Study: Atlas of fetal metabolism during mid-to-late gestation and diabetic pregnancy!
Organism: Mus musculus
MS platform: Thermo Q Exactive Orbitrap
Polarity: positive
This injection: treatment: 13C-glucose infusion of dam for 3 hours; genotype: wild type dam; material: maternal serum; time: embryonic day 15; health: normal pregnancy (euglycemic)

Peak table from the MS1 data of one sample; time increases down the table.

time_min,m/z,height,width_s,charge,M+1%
11.27,651.132,1.7e4,30,-,-
11.27,205.118,1.4e4,33,-,-
11.27,83.061,7.5e3,34,-,-
11.27,365.206,7.0e3,34,-,-
11.32,337.060,1.6e5,43,1,11
11.32,183.110,5.8e4,37,-,-
11.32,161.107,2.5e4,27,-,-
11.32,244.117,8.1e3,31,-,-
11.32,281.077,7.7e3,23,-,-
11.32,90.092,6.7e3,31,-,-
11.38,435.038,2.6e4,43,-,-
11.38,281.086,1.1e4,30,-,-
11.38,117.102,6.9e3,28,-,-
11.38,457.020,6.7e3,20,-,-
11.38,375.016,6.2e3,13,-,-
11.44,250.037,3.1e4,24,-,-
11.44,359.042,2.6e4,37,-,-
11.44,226.097,6.0e3,20,-,-
11.49,205.092,1.5e4,27,-,-
11.49,177.061,9.7e3,24,-,-
11.49,81.017,7.6e3,24,-,-
11.49,353.025,6.7e3,24,-,-
11.49,272.019,5.2e3,14,-,-
11.55,236.997,5.7e4,31,-,-
11.55,144.927,1.7e4,21,-,-
11.55,193.988,5.9e3,14,-,-
11.61,142.948,7.8e4,24,-,-
11.61,128.953,3.4e4,24,-,-
11.61,164.930,2.8e4,24,-,-
11.61,220.925,1.9e4,24,-,-
11.61,198.943,1.3e4,21,-,-
11.61,256.058,1.2e4,24,-,-
11.61,258.979,1.1e4,21,-,-
11.61,168.946,1.1e4,17,-,-
11.61,239.004,1.0e4,31,-,-
11.61,391.959,9.6e3,24,-,-
11.61,396.915,9.5e3,14,-,-
11.61,238.091,9.4e3,21,-,-
11.61,164.920,8.4e3,21,-,-
11.61,166.014,7.5e3,14,-,-
